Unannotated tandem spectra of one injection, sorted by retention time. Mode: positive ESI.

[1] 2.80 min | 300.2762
- Large: 162.9729, 300.2763
- Small: 97.0638, 98.0663, 101.0009, 107.0473, 109.1039, 140.1450, 153.0026, 161.1004, 173.0975, 176.1139, 207.0402, 209.1734, 213.9934, 215.0778, 222.0085, 235.1671, 252.0972, 257.2446, 257.9547, 264.0734

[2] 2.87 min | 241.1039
- Large: 109.0996, 241.1035
- Small: 107.0534, 117.0667, 123.1163, 141.1491, 156.0628, 160.0788, 162.9740, 169.1557, 175.0667, 178.0470, 180.9882, 183.1419, 199.9511, 201.0614, 203.1098, 207.0715, 209.1473, 226.1532, 239.1243, 239.1690

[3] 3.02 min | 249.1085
- Large: 249.1087
- Small: 85.0469, 104.9919, 108.9667, 113.1318, 131.0898, 133.9859, 149.0600, 158.0834, 161.0979, 162.9803, 172.1092, 173.0399, 190.0938, 198.1291, 211.9458, 219.0892, 221.1769, 233.1536, 247.0917, 247.1361, 247.1658

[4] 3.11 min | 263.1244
- Large: 261.1086, 263.1255
- Small: 106.0733, 115.0768, 129.0739, 133.0634, 135.0451, 151.0815, 153.0516, 154.9969, 161.0320, 187.1061, 196.0527, 206.0874, 219.1426, 220.0797, 243.0812, 243.1962, 245.1492, 247.1820, 253.8536, 261.1354

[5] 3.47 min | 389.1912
- Large: 191.0673, 231.0996, 245.1158, 285.1452, 343.1505, 389.1959
- Small: 149.0244, 151.0384, 175.0700, 179.0666, 187.0709, 190.0907, 192.0737, 199.0744, 217.0888, 232.1042, 257.1146, 261.1163, 271.1348, 325.1437, 344.1562, 355.1838

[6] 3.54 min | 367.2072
- Large: 207.0989, 235.1302, 247.1293, 261.1506, 263.1617, 321.1663, 331.1859, 367.2098
- Small: 165.0526, 179.0665, 217.1168, 219.0943, 221.1117, 222.1164, 236.1315, 267.1250, 290.1326, 311.1132, 319.1488, 329.1666, 333.2012, 365.1906

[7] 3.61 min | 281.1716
- Large: 121.0628, 166.0990, 207.0989, 281.1718
- Small: 95.0157, 125.1051, 137.0540, 165.0892, 167.1029, 171.1010, 177.1611, 195.0963, 205.1174, 205.1599, 221.1139, 223.1682, 235.1301, 236.1729, 240.1941, 263.1596, 264.1666, 279.2392

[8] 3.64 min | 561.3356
- Large: 303.1553
- Small: 145.0176, 187.0703, 189.0852, 197.0937, 206.1104, 217.0816, 218.0854, 229.0800, 233.0670, 235.1297, 250.0913, 263.1685, 271.1281, 281.1749, 285.1435, 291.1335, 304.1603, 309.7842, 319.2228, 537.0837, 537.2175

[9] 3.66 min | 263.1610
- Large: 263.1624
- Small: 91.0557, 133.0888, 143.9960, 145.0535, 165.1776, 171.1234, 173.1078, 175.1115, 199.1414, 200.1538, 201.1263, 210.1328, 212.1281, 217.1578, 225.0744, 229.0747, 241.0471, 244.1625, 261.1311, 261.1768, 261.2448

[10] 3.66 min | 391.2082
- Large: 151.0349, 191.0677, 201.0885, 233.1151, 247.1297, 303.1178, 345.1651, 391.2089
- Small: 175.0723, 189.0887, 192.0718, 215.1045, 217.0801, 245.1150, 262.1233, 271.1295, 285.1432, 286.1553, 306.1807, 327.1531, 357.2072, 369.1852

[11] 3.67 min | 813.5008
- Large: 211.0636, 229.0760, 279.1270, 297.1372, 315.1470, 555.3217, 556.3213
- Small: 212.0649, 223.0612, 247.0851, 257.0666, 280.1260, 281.1535, 298.1391, 303.1550, 371.1694, 383.1714, 384.1834, 451.2352, 452.2396, 557.3199, 559.3001

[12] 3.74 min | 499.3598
- Large: 207.0985, 239.1622, 281.1721, 282.1747
- Small: 208.1021, 223.1693, 263.1649, 283.1773, 499.3669

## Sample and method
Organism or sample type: Cyanobacteria
Acquired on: maXis
Preparation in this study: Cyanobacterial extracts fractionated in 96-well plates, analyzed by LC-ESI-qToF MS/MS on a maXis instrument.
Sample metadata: method: LC-ESI-qToF MS/MS, maXis
Data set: Cyanobacteria
Accession: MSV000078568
